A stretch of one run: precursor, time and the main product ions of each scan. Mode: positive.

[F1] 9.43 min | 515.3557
# peak_mz	relative abundance
84.0459	503
98.9853	541
147.1188	115
176.9619	186
230.1883	102
242.2458	118
252.2735	106
267.1748	125
366.3040	102
435.3766	179
469.3098	115
494.5001	135
495.5080	186
512.4990	275
512.5457	112
513.3268	154
513.5037	150
515.3568	999

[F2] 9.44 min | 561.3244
# peak_mz	relative abundance
87.0432	83
115.0768	69
124.0871	444
126.0887	92
175.1359	55
274.2754	83
281.2863	64
282.2815	519
283.2835	111
310.3121	713
327.3325	55
513.3429	61
515.3228	114
526.2187	72
555.1269	61
558.4092	111
559.3840	999
561.3256	708

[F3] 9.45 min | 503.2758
# peak_mz	relative abundance
99.0799	87
265.1802	68
283.2886	96
354.2244	53
399.2191	65
405.3673	72
455.4269	62
457.2737	118
500.5257	56
501.3450	68
503.2828	999

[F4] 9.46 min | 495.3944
# peak_mz	relative abundance
80.9724	68
98.9852	999
137.1260	65
171.0209	57
214.2072	73
221.1994	95
243.1854	62
267.1722	455
268.1430	79
300.2594	65
425.2905	79
435.3508	263
457.3543	198
471.8051	60
478.4139	68
478.8118	60
492.5461	60
493.2284	60

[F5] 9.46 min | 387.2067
# peak_mz	relative abundance
89.0586	230
221.1323	196
227.0897	137
283.1440	162
300.0554	248
330.1797	145
338.3387	154
341.1858	145
342.1774	137
342.2090	239
385.2598	999

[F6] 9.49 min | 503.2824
# peak_mz	relative abundance
81.0721	101
87.0448	145
119.0840	94
135.1026	71
163.1504	71
176.1371	77
185.1506	81
239.1657	74
259.2386	87
264.2588	98
311.2902	84
313.3012	74
327.2040	94
415.2761	74
448.2394	81
457.2779	71
501.3669	172
503.2849	999

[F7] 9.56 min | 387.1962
# peak_mz	relative abundance
83.0844	67
91.0527	90
98.9812	87
194.1144	46
308.1894	81
316.3064	55
340.3495	84
340.8038	119
341.1791	52
371.2148	64
385.2507	148
385.2892	119
387.1984	999

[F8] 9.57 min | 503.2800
# peak_mz	relative abundance
113.0908	56
189.1302	64
198.0678	49
210.1848	44
232.8655	41
242.2869	46
247.0602	46
282.2702	74
369.2314	64
420.1918	49
457.2777	131
464.5081	62
501.2610	62
501.3336	54
503.2836	999

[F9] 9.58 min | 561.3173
# peak_mz	relative abundance
81.0323	68
88.0450	68
124.0875	566
125.0921	59
175.1311	59
267.1814	87
282.2845	173
295.3626	64
310.3104	148
327.3332	84
457.2873	94
457.3959	73
470.3136	89
515.3215	160
558.5349	75
559.3817	999
559.5206	155
559.6908	73

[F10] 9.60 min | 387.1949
# peak_mz	relative abundance
102.0564	53
127.1075	49
338.3357	65
342.7642	38
385.2179	38
385.2628	111
385.2880	111
387.1999	999

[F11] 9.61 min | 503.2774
# peak_mz	relative abundance
117.0915	88
143.1102	73
168.9787	82
205.1903	73
250.2556	61
333.1250	64
367.0330	76
399.2318	67
405.2354	73
457.2711	225
461.1766	61
501.3294	134
501.3729	134
503.2832	999

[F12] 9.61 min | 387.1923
# peak_mz	relative abundance
123.0772	66
191.1807	84
339.3573	59
341.1884	59
371.2301	97
385.1460	50
385.2208	59
385.2564	269
387.1942	999

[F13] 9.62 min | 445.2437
# peak_mz	relative abundance
177.0928	46
236.0589	57
253.1349	41
265.1735	48
341.1979	41
399.2271	101
443.3291	854
443.5346	39
445.2411	999

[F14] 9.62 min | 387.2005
# peak_mz	relative abundance
86.0959	98
111.1134	98
142.9460	75
169.0450	72
245.0974	55
282.3199	94
338.3429	85
339.2570	94
341.1969	62
342.1914	98
385.2167	104
385.2527	107
385.2864	182
387.1995	999

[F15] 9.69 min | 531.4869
# peak_mz	relative abundance
98.0600	70
118.0859	100
150.9260	76
200.2038	70
215.1262	76
271.8027	94
277.2940	73
285.2880	54
290.2236	85
299.2658	67
327.1111	61
352.3555	88
370.0901	54
512.4172	58
514.2358	76
529.3785	112
529.4960	97
531.4903	999

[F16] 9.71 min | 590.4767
# peak_mz	relative abundance
81.0320	76
153.0089	59
251.1092	54
281.0665	48
310.3029	52
327.3318	50
489.3138	76
550.9713	44
574.4116	54
587.4145	89
587.5392	118
588.2237	67
588.3705	63
588.4155	44
588.5579	72
588.5847	87
588.8972	65
590.4846	999

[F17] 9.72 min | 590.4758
# peak_mz	relative abundance
167.0747	76
173.0978	61
175.1316	87
231.0061	50
309.3246	58
310.3158	214
327.3422	87
332.1691	69
336.3294	66
348.2494	121
492.5599	66
545.3527	71
587.3627	53
587.4199	55
587.5425	169
588.4099	229
588.9139	58
590.4796	999

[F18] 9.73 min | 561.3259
# peak_mz	relative abundance
84.0373	73
87.0678	51
124.0866	167
137.0974	51
143.0844	53
282.2801	126
310.3104	160
311.3156	56
337.1024	68
353.2159	68
505.2886	53
508.4092	58
515.3248	254
559.1280	53
559.3127	97
559.3811	999
559.5301	227
561.3204	956

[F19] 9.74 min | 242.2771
# peak_mz	relative abundance
85.1023	999
142.1589	171
145.1028	301
169.1981	187
183.0402	268
186.1486	227
186.2197	268
194.1580	227
208.9687	244
240.2384	203

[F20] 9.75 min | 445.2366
# peak_mz	relative abundance
87.0430	54
316.2298	37
320.2201	61
355.1539	40
356.3445	37
399.2371	152
442.4081	37
443.2241	37
443.2953	243
443.3319	260
445.2397	999

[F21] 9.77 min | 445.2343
# peak_mz	relative abundance
177.0103	74
226.1204	51
236.0601	48
245.1601	37
253.3168	85
277.1162	64
277.1465	71
283.9531	44
329.2020	87
341.1965	37
362.0285	58
398.1596	46
399.2226	120
400.2351	90
443.2202	51
443.2942	198
443.3355	341
445.2399	999

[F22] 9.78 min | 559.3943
# peak_mz	relative abundance
98.9839	247
124.0852	514
125.0898	228
165.0892	571
167.0702	228
204.0567	228
256.1671	285
268.0925	257
284.2926	400
473.2607	219
511.2853	257
515.3198	999
516.7241	276
528.6296	438
538.5294	371
556.4396	276
556.5709	266
556.9442	295

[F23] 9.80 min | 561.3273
# peak_mz	relative abundance
84.0431	68
87.0427	102
124.0879	259
183.0583	70
218.9029	59
281.7868	49
282.2806	89
283.1564	55
310.3169	85
311.3201	55
327.3420	76
457.2849	76
504.4375	59
515.3488	53
543.5154	47
559.3767	645
559.5189	104
561.3271	999

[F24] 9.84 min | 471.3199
# peak_mz	relative abundance
104.9988	568
123.1171	477
171.1382	908
177.1133	840
183.0790	522
189.1617	431
196.2154	999
229.2186	613
331.1850	658
424.3254	522
429.0547	522
468.2642	454
468.4200	409
469.3592	590

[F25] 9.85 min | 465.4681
# peak_mz	relative abundance
99.1177	527
115.0653	599
125.1310	363
132.1007	527
133.0842	999
135.0817	327
183.2079	472
205.1957	436
225.0405	327
227.1992	690
239.1490	436
261.1797	636
283.1742	654
364.3999	345
421.3479	490
427.3750	545
463.3026	345

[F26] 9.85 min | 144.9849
# peak_mz	relative abundance
121.9665	999
131.9619	311
144.9824	565

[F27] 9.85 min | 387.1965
# peak_mz	relative abundance
163.0866	77
182.9169	60
223.0647	44
341.1430	77
342.2042	93
345.2814	99
371.2317	49
385.2546	384
385.2914	47
387.1994	999

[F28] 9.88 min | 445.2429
# peak_mz	relative abundance
78.8729	91
233.1450	53
256.2565	50
279.1581	69
353.2003	91
395.0915	62
399.2431	325
442.3430	53
443.2006	69
443.2938	119
443.3318	359
443.3998	115
445.2391	999

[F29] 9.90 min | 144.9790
# peak_mz	relative abundance
121.9657	999
131.9586	143

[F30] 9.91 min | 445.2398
# peak_mz	relative abundance
140.0462	95
141.0526	92
141.1084	98
145.9588	65
177.1104	92
183.0661	59
225.0411	50
241.1561	59
264.9869	62
281.0610	59
283.2563	65
291.1894	71
357.1813	59
399.2380	228
428.3705	68
443.3358	541
445.2388	999

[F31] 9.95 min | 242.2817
# peak_mz	relative abundance
85.1020	113
97.1011	36
128.1063	30
226.1361	39
242.2843	999

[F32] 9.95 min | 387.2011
# peak_mz	relative abundance
168.0781	69
217.1609	50
331.3464	57
341.1908	90
370.3094	55
385.2525	238
387.2002	999

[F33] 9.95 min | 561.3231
# peak_mz	relative abundance
130.0937	76
226.1147	45
235.1132	40
236.0446	45
299.1319	62
310.3093	47
311.3065	44
487.1785	42
515.3265	79
517.3417	52
520.9814	51
558.3395	64
558.4557	69
559.1001	56
559.3793	878
559.5197	88
559.5755	39
561.3234	999

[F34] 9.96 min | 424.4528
# peak_mz	relative abundance
117.1087	37
172.1687	43
173.1733	45
195.1224	40
224.1224	29
230.2387	35
255.2364	37
256.2057	60
256.2566	51
337.2650	34
359.1492	31
377.3122	35
379.3103	32
384.9801	28
403.1128	48
405.2881	28
422.3783	31
424.4544	999

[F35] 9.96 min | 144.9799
# peak_mz	relative abundance
104.0682	42
121.9659	999
131.9611	442
144.9812	342

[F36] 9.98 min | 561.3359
# peak_mz	relative abundance
85.0470	66
177.1120	64
181.1976	96
195.0401	53
281.2890	53
282.2741	121
310.3105	137
359.2178	53
457.2581	96
479.3380	69
503.3419	53
509.8625	50
515.3095	110
558.4739	73
559.1244	55
559.1996	60
559.3817	999
559.5236	296

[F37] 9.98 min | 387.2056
# peak_mz	relative abundance
97.0648	311
168.0770	227
283.1568	193
299.1471	244
341.1862	336
341.9653	160
342.1898	311
353.1826	185
385.2023	260
385.2533	999

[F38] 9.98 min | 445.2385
# peak_mz	relative abundance
98.9819	60
149.1370	70
165.0909	34
168.0737	55
227.1758	45
243.1299	87
341.2015	102
399.2311	57
400.2631	58
417.2343	36
427.2181	40
443.2383	40
443.3023	270
443.3375	162
445.2416	999

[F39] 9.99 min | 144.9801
# peak_mz	relative abundance
86.0598	40
121.9664	999
122.9729	30
123.9641	54
131.9624	223
144.9819	251

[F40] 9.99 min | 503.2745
# peak_mz	relative abundance
155.1790	78
177.1142	54
199.1488	37
341.1953	56
369.2276	54
387.2552	45
415.2331	35
416.2702	35
443.4261	35
457.2832	199
458.2705	99
488.3972	56
500.4429	39
501.3397	188
501.3818	134
503.2816	999

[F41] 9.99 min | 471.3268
# peak_mz	relative abundance
90.9782	70
100.0749	77
133.1041	62
149.1289	59
162.0538	77
223.1694	77
251.0730	75
259.1937	62
259.9556	82
265.2221	44
291.1962	62
412.1788	59
445.9006	90
468.8089	70
469.2471	62
469.4300	90
471.3251	999

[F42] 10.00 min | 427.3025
# peak_mz	relative abundance
90.9839	126
208.0752	58
311.3100	80
358.1528	52
380.3513	70
424.4447	77
425.2877	49
425.4548	86
427.3045	999

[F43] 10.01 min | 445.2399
# peak_mz	relative abundance
226.1162	80
247.1778	99
291.2066	64
375.2464	62
399.1804	54
399.2316	107
400.2440	171
404.1939	51
416.2368	54
425.1630	72
434.8090	64
441.3433	46
443.2919	346
443.3373	354
443.4607	46
445.2404	999

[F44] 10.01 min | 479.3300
# peak_mz	relative abundance
89.0613	155
98.9826	336
133.0930	107
142.9415	142
159.1175	91
193.1948	78
267.1664	213
295.2157	68
311.1392	175
386.8845	94
421.3551	68
435.3604	55
436.3631	74
445.9166	100
459.2709	91
476.2746	78
479.3234	999

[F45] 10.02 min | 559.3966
# peak_mz	relative abundance
87.0417	605
99.0832	530
117.0903	378
123.0525	590
124.0857	394
166.0921	469
183.0622	515
195.0872	469
332.1700	424
357.2308	378
457.2726	620
458.2858	484
513.3495	484
515.3149	908
516.3264	500
556.5082	439
557.4069	999
557.4514	348

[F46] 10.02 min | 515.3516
# peak_mz	relative abundance
78.0131	82
98.9824	109
123.0818	65
133.9934	82
220.1736	55
265.0249	70
283.2654	85
327.2101	70
328.2057	80
411.2726	70
443.8027	62
458.3359	45
469.3160	104
470.3097	87
489.8061	80
513.3759	70
513.4249	75
515.3520	999

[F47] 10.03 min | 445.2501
# peak_mz	relative abundance
80.9486	32
107.9469	46
107.9657	40
142.9024	48
143.1299	32
185.0999	26
201.1611	37
243.2714	26
275.1971	32
345.1815	32
399.2379	94
443.2695	95
443.3372	394
445.2435	999

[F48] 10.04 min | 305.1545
# peak_mz	relative abundance
113.0592	999
285.1919	845
303.1228	769
303.1898	615
303.3068	692

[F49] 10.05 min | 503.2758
# peak_mz	relative abundance
133.0858	31
140.0725	36
333.2076	33
347.0639	35
357.2539	36
368.2173	35
393.7581	40
399.1827	31
412.2612	44
457.2733	71
458.2772	36
459.2918	92
500.3104	33
500.3414	54
500.4022	44
501.3499	75
501.3853	106
503.2824	999

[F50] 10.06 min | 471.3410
# peak_mz	relative abundance
181.0967	322
203.1253	356
409.2176	271
430.9712	322
451.2066	542
468.4193	508
469.4230	999

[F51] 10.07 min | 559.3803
# peak_mz	relative abundance
87.0463	81
125.0736	74
157.0880	65
163.8132	76
175.1336	112
190.9272	69
192.0034	67
203.1321	55
254.1559	98
368.2773	62
480.3212	57
515.2717	67
515.3148	100
517.5071	65
556.4094	93
557.3903	108
557.4580	91
559.3866	999

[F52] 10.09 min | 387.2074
# peak_mz	relative abundance
256.2662	297
280.2756	437
287.1532	375
341.1935	828
342.1986	515
346.2004	343
384.2860	250
385.2467	999
385.2866	687

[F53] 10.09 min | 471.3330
# peak_mz	relative abundance
98.9845	70
145.0260	53
230.1120	58
230.2503	46
355.3626	43
375.1681	46
411.2059	60
420.2257	70
469.3046	77
469.3542	55
469.3918	48
471.3278	999

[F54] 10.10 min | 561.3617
# peak_mz	relative abundance
122.0968	47
171.1477	73
282.2771	166
292.0412	55
310.3148	86
311.3040	53
312.9338	53
371.2322	53
458.2814	51
515.3198	195
515.3618	47
533.3505	67
558.3572	58
558.4587	62
558.5089	71
559.3309	111
559.3838	999
559.5120	301

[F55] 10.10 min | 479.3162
# peak_mz	relative abundance
98.9873	999
124.9366	203
257.1183	230
282.2701	292
287.1337	150
311.1289	530
311.2172	186
331.2551	274
346.2108	203
457.3902	336
467.0380	230

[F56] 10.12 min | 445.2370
# peak_mz	relative abundance
83.0870	44
105.0695	33
107.9676	38
149.0948	33
175.0534	41
210.1493	31
221.1419	33
279.0739	31
281.0476	33
299.1304	28
341.1859	27
379.1698	24
387.1332	44
400.2484	27
443.3099	169
443.3365	263
445.2411	999

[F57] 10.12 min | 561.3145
# peak_mz	relative abundance
282.2776	135
299.3072	56
309.3239	33
310.3086	116
457.2732	50
515.3146	131
516.3220	39
518.9561	60
541.3849	66
542.4114	44
554.5388	39
558.3737	64
558.7585	64
559.1285	42
559.3058	71
559.3839	999
559.4698	93
559.5237	172

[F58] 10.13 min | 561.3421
# peak_mz	relative abundance
81.0364	56
124.0870	54
125.0866	52
197.0785	50
244.1681	56
264.8246	50
308.2980	56
379.2423	59
446.9877	63
457.2735	50
479.3347	75
506.2942	71
515.3237	147
517.4011	63
523.8274	50
531.2783	50
559.3787	999
559.5150	268

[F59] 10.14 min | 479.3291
# peak_mz	relative abundance
98.9722	91
98.9893	158
109.0981	59
219.2166	46
266.9784	51
267.1670	46
311.2198	70
412.0629	56
440.2513	78
479.3235	999

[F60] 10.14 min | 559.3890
# peak_mz	relative abundance
80.9499	56
204.1380	40
227.0842	38
299.0580	41
333.2062	56
369.0432	40
466.2525	50
470.0233	51
501.2723	46
515.2992	54
516.3235	58
541.3574	61
542.3224	38
556.3714	109
556.4417	51
557.4542	45
557.5002	76
559.3827	999

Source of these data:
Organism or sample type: Homo sapiens
Acquired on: maXis
Study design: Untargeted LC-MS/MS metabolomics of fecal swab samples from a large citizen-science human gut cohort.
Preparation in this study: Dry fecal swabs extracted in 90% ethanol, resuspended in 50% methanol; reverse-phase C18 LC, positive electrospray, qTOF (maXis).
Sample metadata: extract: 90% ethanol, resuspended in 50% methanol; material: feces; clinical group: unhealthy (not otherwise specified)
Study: AmericanGut3K dataset
Accession: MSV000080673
